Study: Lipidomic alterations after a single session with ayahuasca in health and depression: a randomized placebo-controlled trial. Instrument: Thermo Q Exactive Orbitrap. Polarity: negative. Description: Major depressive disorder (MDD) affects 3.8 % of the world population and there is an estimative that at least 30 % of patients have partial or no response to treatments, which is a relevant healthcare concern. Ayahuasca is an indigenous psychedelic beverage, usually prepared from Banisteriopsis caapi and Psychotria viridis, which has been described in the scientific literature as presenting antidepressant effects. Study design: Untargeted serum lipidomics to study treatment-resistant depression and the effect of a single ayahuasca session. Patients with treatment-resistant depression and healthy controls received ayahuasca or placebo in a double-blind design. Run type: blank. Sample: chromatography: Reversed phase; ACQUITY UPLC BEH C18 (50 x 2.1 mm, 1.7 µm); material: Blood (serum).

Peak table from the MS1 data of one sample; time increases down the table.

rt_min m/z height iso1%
8.75 317.1968 1.3e5 -
8.75 418.9137 1.3e5 -
8.75 213.0154 1.2e5 -
8.76 366.2703 1.9e5 -
8.76 194.9887 1.4e5 -
8.76 509.3158 1.3e5 -
8.76 126.9871 9.9e4 -
8.77 625.2871 2.3e5 -
8.77 257.1032 1.4e5 -
8.77 441.0180 1.1e5 -
8.79 242.1761 2.7e5 -
8.79 463.2924 1.9e5 -
8.79 298.1565 1.9e5 -
8.79 329.1606 1.9e5 -
8.79 431.2279 1.5e5 -
8.79 204.0263 1.4e5 -
8.79 241.1810 1.2e5 -
8.80 285.2709 2.0e5 -
8.80 257.2395 1.2e5 -
8.80 385.1876 1.1e5 -
8.80 643.3559 1.1e5 -
8.81 466.5784 1.8e5 -
8.81 387.3299 1.7e5 -
8.81 256.9460 1.5e5 -
8.81 913.5560 1.5e5 -
8.81 116.4532 1.2e5 -
8.81 394.9811 1.2e5 -
8.81 371.2082 1.2e5 -
8.82 407.2653 2.9e5 -
8.82 519.3488 2.2e5 -
8.82 302.9990 1.8e5 -
8.82 270.2522 1.7e5 -
8.82 378.0595 1.4e5 -
8.82 178.1238 1.4e5 -
8.82 209.0044 1.4e5 -
8.82 393.1714 1.3e5 -
8.83 463.3279 2.0e5 -
8.83 396.9836 1.9e5 -
8.83 371.1704 1.3e5 -
8.83 466.5728 1.2e5 -
8.85 487.2898 3.0e5 -
8.85 377.0035 2.8e5 -
8.85 437.0255 2.5e5 -
8.85 279.0389 1.4e5 -
8.85 173.0819 1.3e5 -
8.86 216.9180 1.7e5 -
8.86 318.9953 1.7e5 -
8.86 629.3394 1.3e5 -
8.86 185.0277 1.3e5 -
8.86 457.9979 1.3e5 -
8.86 415.2336 1.2e5 -
8.87 199.0977 2.2e5 -
8.87 241.1446 2.1e5 -
8.87 401.2188 1.7e5 -
8.87 375.1662 1.4e5 -
8.87 327.2539 1.4e5 -
8.88 558.3027 2.0e5 -
8.88 274.9620 1.9e5 -
8.88 677.2919 1.5e5 -
8.88 116.0799 1.5e5 -
8.88 196.9942 1.4e5 -
8.88 448.9980 9.2e4 -
8.89 547.2956 2.9e5 -
8.89 691.3396 1.7e5 -
8.89 509.3153 1.7e5 -
8.89 794.5706 1.4e5 -
8.89 283.1917 1.3e5 -
8.89 305.1608 1.3e5 -
8.89 306.0264 1.3e5 -
8.89 853.5342 1.3e5 -
8.89 229.0447 1.1e5 -
8.91 417.3408 2.6e5 -
8.91 686.5687 1.9e5 -
8.91 826.5971 1.9e5 -
8.91 224.9930 1.6e5 -
8.91 194.9886 1.3e5 -
8.91 313.2389 1.0e5 -
8.92 466.5785 1.7e5 -
8.92 202.9970 1.4e5 -
8.93 693.3015 2.4e5 -
8.93 548.2977 2.2e5 -
8.93 375.2028 2.0e5 -
8.93 731.4773 2.0e5 -
8.93 931.5682 1.9e5 -
8.93 839.5747 1.8e5 -
8.93 411.3485 1.6e5 -
8.93 269.0134 1.6e5 -
8.93 549.2954 1.6e5 -
8.93 548.2592 1.5e5 -
8.93 357.1920 1.4e5 -
8.94 548.3143 3.0e5 -
8.94 671.2966 2.7e5 -
8.94 681.3013 2.5e5 -
8.94 327.1806 2.0e5 -
8.94 116.2039 1.7e5 -
8.94 215.1289 1.6e5 -
8.94 141.0618 1.5e5 -
8.94 361.1870 1.5e5 -
8.94 585.2772 1.4e5 -
8.94 605.2512 1.2e5 -
8.95 180.0666 1.5e5 -
8.95 276.9432 1.1e5 -
8.97 484.2647 3.0e5 -
8.98 616.2721 2.7e5 -
8.98 497.3156 2.7e5 -
8.98 116.5793 1.7e5 -
8.98 336.9099 1.5e5 -
8.99 325.3113 3.5e5 -
8.99 547.2954 3.2e5 -
8.99 126.9050 1.8e5 -
8.99 358.9458 1.6e5 -
8.99 156.0049 1.3e5 -
9.00 367.3583 2.9e5 -
9.00 375.1663 2.0e5 -
9.00 509.3340 1.6e5 -
9.00 291.0077 1.2e5 -
9.00 245.9969 1.1e5 -
9.00 255.1604 9.3e4 -
9.01 525.3095 3.0e5 -
9.01 586.3340 2.9e5 -
9.01 408.2865 1.9e5 -
9.01 140.9724 1.7e5 -
9.01 216.9178 1.7e5 -
9.01 163.0401 1.5e5 -
9.01 113.0609 1.2e5 -
9.01 448.9974 1.2e5 -
9.03 563.2757 2.5e5 -
9.03 541.3477 2.0e5 -
9.03 414.8865 1.7e5 -
9.03 364.9856 1.7e5 -
9.03 173.1182 1.6e5 -
9.03 463.2933 1.5e5 -
9.03 364.8890 1.5e5 -
9.04 116.3283 2.4e5 -
9.04 319.0338 2.1e5 -
9.04 391.3059 2.0e5 -
9.04 441.0184 1.9e5 -
9.04 311.9017 1.8e5 -
9.04 216.9890 1.4e5 -
9.04 605.2518 1.4e5 -
9.04 131.0614 1.2e5 -
9.04 394.9811 1.2e5 -
9.05 465.5820 3.4e5 -
9.05 640.2651 2.2e5 -
9.05 172.1425 2.1e5 -
9.05 855.5925 2.0e5 -
9.05 603.3066 1.7e5 -
9.05 331.1765 1.6e5 -
9.05 802.2644 1.5e5 -
9.05 201.0769 1.5e5 -
9.05 221.9994 1.4e5 -
9.05 217.0898 1.4e5 -
9.05 155.1078 1.2e5 -
9.06 595.2762 3.1e5 -
9.06 224.0233 1.5e5 -
9.06 845.6756 1.3e5 -
9.06 112.0016 1.1e5 -
9.06 629.3014 1.1e5 -
9.07 301.0108 1.8e5 -
9.07 446.2608 1.7e5 -
9.07 200.1737 1.7e5 -
9.07 354.0144 1.3e5 -
9.07 178.0952 1.2e5 -
9.07 389.1818 1.1e5 -
9.07 255.1242 1.1e5 -
9.07 301.9808 9.6e4 -
9.09 463.3283 1.7e5 -
9.10 269.2123 3.3e5 -
9.10 389.2903 2.2e5 -
9.10 183.0330 2.1e5 -
9.10 387.3298 1.6e5 -
9.10 619.3247 1.6e5 -
9.10 275.1502 1.5e5 -
9.10 227.1290 1.4e5 -
9.10 202.9970 1.3e5 -
9.10 577.5212 1.3e5 -
9.10 433.3160 1.2e5 -
9.10 243.1600 1.2e5 -
9.10 241.1808 1.1e5 -
9.10 347.1717 1.1e5 -
9.11 202.0296 2.6e5 -
9.11 187.0976 2.0e5 -
9.11 257.1031 1.8e5 -
9.11 509.3159 1.3e5 -
9.11 209.0043 1.3e5 -
9.11 562.2890 1.3e5 -
9.12 465.0315 2.4e5 -
9.12 558.3045 2.0e5 -
9.12 625.2875 1.9e5 -
9.12 541.3467 1.3e5 -
9.12 116.0800 1.2e5 -
9.12 405.2137 1.0e5 -
9.13 465.0494 2.4e5 -
9.13 803.2624 1.9e5 -
9.13 141.0613 1.6e5 -
9.13 345.1555 1.6e5 -
9.13 245.1031 1.0e5 -
9.15 641.2617 3.2e5 -
9.15 687.3092 1.7e5 -
9.15 519.3486 1.4e5 -
9.15 197.3094 8.2e4 -
9.16 225.1134 1.9e5 -
9.16 224.9929 1.7e5 -
9.17 637.3054 2.3e5 -
9.17 302.9990 1.8e5 -
9.17 125.0971 1.3e5 -
9.18 698.3288 2.6e5 -
9.18 465.5839 2.1e5 -
9.18 217.1081 1.8e5 -
9.18 243.1601 1.7e5 -
9.18 331.1764 1.6e5 -
9.18 412.9507 1.6e5 -
9.18 466.0413 1.4e5 -
9.18 844.6065 1.2e5 -
9.18 403.1967 1.2e5 -
9.18 341.1966 1.1e5 -
9.18 213.1135 1.1e5 -
9.18 127.0764 1.1e5 -
9.19 676.2922 2.6e5 65
9.19 460.3306 1.9e5 -
9.19 360.0170 1.6e5 -
9.19 363.0426 1.4e5 -
9.19 787.5979 1.3e5 -
9.19 311.9016 1.3e5 -
9.19 221.0667 1.1e5 -
9.22 196.9943 1.5e5 -
9.22 403.2336 1.4e5 -
9.22 209.9689 1.2e5 -
9.22 375.1667 9.3e4 -
9.23 339.3267 3.5e5 34
9.23 345.2285 1.2e5 -
9.24 381.3738 2.5e5 -
9.24 227.1291 1.5e5 -
9.24 229.1077 1.4e5 -
9.24 776.6146 1.4e5 -
9.24 343.1762 1.3e5 -
9.24 301.9807 1.3e5 -
9.24 588.3066 1.2e5 -
9.24 224.0232 1.2e5 -
9.24 149.0093 1.1e5 -
9.25 174.9924 1.6e5 -
9.25 442.9798 1.5e5 -
9.25 131.0713 1.3e5 -
9.25 241.1807 1.2e5 -
9.27 563.2761 1.8e5 -
9.27 579.5352 1.7e5 -
9.27 354.0142 1.6e5 -
9.27 640.5709 1.5e5 -
9.27 203.9827 1.4e5 -
9.27 127.0400 1.3e5 -
9.27 411.3485 1.1e5 -
9.27 293.8915 1.1e5 -
9.28 162.0197 1.5e5 -
9.28 178.1237 1.4e5 -
9.28 391.3153 1.2e5 -
9.29 765.3411 1.5e5 -
9.29 336.9098 1.4e5 -
9.29 134.8652 1.4e5 -
9.29 270.2525 1.1e5 -
9.29 168.0302 1.1e5 -
9.29 379.2518 1.1e5 -
9.29 155.1077 8.9e4 -
9.30 433.3166 1.7e5 -
9.31 271.2281 2.1e5 -
9.31 684.5970 1.3e5 -
9.31 213.0155 1.2e5 -
9.31 303.1815 1.1e5 -
9.33 563.2832 2.0e5 -
9.33 178.0953 1.1e5 -
9.33 182.9887 1.0e5 -
9.34 327.1448 1.2e5 -
9.34 214.1894 9.3e4 -
9.34 333.1554 9.2e4 -
9.34 173.0454 9.1e4 -
9.35 471.2915 2.4e5 -
9.35 228.0452 2.0e5 -
9.35 319.0339 2.0e5 -
9.35 204.0263 1.4e5 -
9.35 597.3492 1.4e5 -
9.35 169.0170 1.3e5 -
9.35 431.0300 1.2e5 -
9.35 225.1130 1.0e5 -
9.35 479.3052 9.2e4 -
9.36 141.0112 2.7e5 -
9.36 892.6072 2.7e5 -
9.36 537.3046 1.7e5 -
9.36 255.1239 1.5e5 -
9.36 428.9153 1.5e5 -
9.36 516.9352 1.4e5 -
9.36 269.0132 1.4e5 -
9.36 331.1764 1.3e5 -
9.36 545.0155 1.3e5 -
9.36 268.9016 1.2e5 -
9.36 301.1657 1.2e5 -
9.36 686.5679 1.0e5 -
9.38 465.0459 2.0e5 -
9.38 431.2282 1.9e5 -
9.38 866.5832 1.5e5 -
9.38 245.9971 1.2e5 -
9.38 713.2962 1.0e5 -
9.38 229.0445 8.8e4 -
9.39 465.2629 2.8e5 -
9.39 375.1663 1.6e5 -
9.39 519.3490 1.5e5 -
9.39 619.3249 1.3e5 -
9.39 392.9054 1.1e5 -
9.39 363.2026 1.1e5 -
9.39 361.2238 8.5e4 -
9.39 358.9466 8.4e4 -
9.40 802.2645 1.4e5 -
9.41 437.2763 1.5e5 -
9.41 229.1444 1.2e5 -
9.41 209.9342 1.0e5 -
9.41 340.3300 9.3e4 -
9.42 479.3750 1.9e5 -
9.42 229.1080 1.6e5 -
9.42 178.0954 1.3e5 -
9.42 457.9985 1.3e5 -
9.42 415.1977 1.2e5 -
9.43 216.9888 1.6e5 -
9.43 415.2336 1.5e5 -
9.43 378.9851 1.3e5 -
9.43 313.2389 9.3e4 -
9.45 548.2584 1.2e5 -
9.46 465.0372 1.6e5 -
9.46 216.9162 1.4e5 -
9.46 651.2464 1.2e5 -
9.46 331.1762 1.1e5 -
9.46 282.2523 9.4e4 -
9.47 893.6106 1.5e5 -
9.47 226.1450 1.3e5 -
9.47 526.3301 9.5e4 -
9.48 621.2990 2.7e5 -
9.48 853.5894 1.7e5 -
9.48 345.1555 1.4e5 -
9.48 535.3862 1.4e5 -
9.48 371.1707 1.2e5 -
9.48 428.9151 1.2e5 -
9.48 333.1554 1.2e5 -
9.48 677.2905 1.2e5 -
9.48 687.3094 1.1e5 -
9.48 445.2435 1.1e5 -
9.48 515.2818 1.1e5 -
9.48 748.3309 9.5e4 -
9.48 495.3186 8.0e4 -
9.50 125.0971 1.6e5 -
9.50 597.3490 1.5e5 -
9.50 255.9489 1.5e5 -
9.50 248.0800 1.4e5 -
9.50 156.0050 1.3e5 -
9.50 815.6281 1.3e5 -
9.50 275.1501 1.0e5 -
9.50 173.1181 1.0e5 -
9.51 280.9742 1.6e5 -
9.51 327.2539 1.2e5 -
9.51 532.9818 1.0e5 -
9.51 548.3137 9.3e4 -
9.52 360.0170 1.6e5 -
9.52 461.2401 1.5e5 -
9.52 344.9992 1.0e5 -
9.53 291.0077 1.1e5 -
9.53 224.0234 1.0e5 -
9.53 347.1713 1.0e5 -
9.54 285.2074 1.5e5 -
9.54 213.0154 1.4e5 -
9.54 403.2336 1.4e5 -
9.54 512.3279 1.4e5 -
9.54 215.1653 1.2e5 -
9.54 245.1033 1.2e5 -
9.54 317.1967 1.1e5 -
9.54 621.0021 1.0e5 -
9.54 830.5921 9.1e4 -
9.54 412.9805 7.7e4 -
9.56 216.9886 1.5e5 -
9.56 301.1657 1.2e5 -
9.56 239.0946 9.6e4 -
9.56 187.1338 9.0e4 -
9.57 209.9690 1.5e5 -
9.57 411.3479 9.5e4 -
9.57 407.1867 8.6e4 -
9.58 490.8733 1.4e5 -
9.58 122.0329 1.3e5 -
9.58 379.2523 1.1e5 -
9.58 311.9018 1.1e5 -
9.58 393.1708 9.2e4 -
9.58 171.0664 7.5e4 -
9.59 776.6151 2.6e5 -
9.59 778.5876 2.0e5 -
9.59 271.2281 2.0e5 -
9.59 681.3017 1.7e5 -
9.59 558.3022 1.5e5 -
9.59 371.2077 1.5e5 -
9.59 301.9806 1.3e5 -
9.59 633.3261 1.2e5 -
9.59 487.2904 1.2e5 -
9.59 662.5281 1.1e5 -
9.59 510.9182 1.0e5 -
9.60 141.0921 1.4e5 -
9.60 229.1445 1.2e5 -
9.60 171.0200 1.1e5 -
